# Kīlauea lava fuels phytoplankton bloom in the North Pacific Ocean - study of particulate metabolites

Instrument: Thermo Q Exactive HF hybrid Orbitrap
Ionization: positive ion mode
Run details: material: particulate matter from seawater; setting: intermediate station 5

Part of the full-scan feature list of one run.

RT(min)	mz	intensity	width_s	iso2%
4.96	135.0965	1.2e6	4	-
4.97	111.0205	9.9e5	3	-
5.00	154.9902	8.5e6	355	6
5.04	110.0203	1.0e7	504	-
5.04	111.0205	1.2e6	3	-
5.13	199.9879	1.3e6	11	-
5.13	111.0205	1.1e6	9	-
5.19	199.9879	1.2e6	67	-
6.33	118.0653	3.2e6	228	-
6.47	199.9879	1.0e6	60	-
6.52	200.1465	1.4e6	62	-
6.83	145.0352	2.8e6	503	-
6.88	167.0128	8.6e6	597	-
6.95	97.9918	3.9e6	627	-
7.11	111.0919	2.6e6	1	-
7.11	109.0763	1.2e6	2	-
7.11	150.1025	9.7e5	2	-
7.24	212.1645	1.2e6	3	-
7.30	94.0456	1.9e6	337	-
7.32	164.0668	1.5e6	266	-
7.63	246.2428	2.4e6	21	-
7.96	226.1800	7.3e6	3	1
7.96	244.1907	6.1e6	3	1
8.13	188.0617	2.1e6	183	-
8.14	110.5220	9.5e5	321	-
8.34	102.5359	2.0e6	520	-
8.35	182.1359	1.3e6	30	-
8.35	123.0405	1.1e6	1	-
8.38	123.0405	1.1e6	12	-
8.45	228.1957	2.3e6	7	-
8.72	194.1176	1.3e6	789	-
8.72	123.0405	9.7e5	6	-
8.82	123.0405	9.7e5	4	-
8.88	274.2740	1.2e6	4	-
8.91	102.0342	2.3e7	537	-
8.98	314.1850	1.3e6	3	3
9.04	173.0301	1.4e6	481	-
9.04	139.0178	1.1e7	476	-
9.05	208.0394	3.3e6	500	-
9.06	274.2738	6.2e7	4	1
9.06	111.0394	4.8e6	294	-
9.08	180.0444	2.6e6	400	-
9.09	230.2478	2.3e6	4	1
9.25	290.2689	1.4e6	4	1
9.41	196.0168	1.3e6	320	-
9.41	213.9829	1.0e6	502	-
10.12	122.5473	1.5e7	493	-
10.12	123.0489	1.7e6	468	-
10.16	302.3053	3.2e6	3	2
10.25	277.1799	1.3e6	3	-
10.96	313.1434	2.7e6	3	2
10.96	149.0233	1.7e6	4	-
11.71	270.2791	1.4e6	3	2
11.91	425.2873	1.5e6	4	3
12.97	198.0106	2.2e6	490	-
13.10	338.3418	9.5e5	3	3
13.91	118.0654	5.0e6	556	-
14.43	537.5359	1.7e6	4	7
14.79	565.5671	1.4e6	5	9
14.91	663.4541	1.3e6	3	10
17.96	144.9821	2.2e7	602	-
17.96	146.9803	1.0e7	602	-
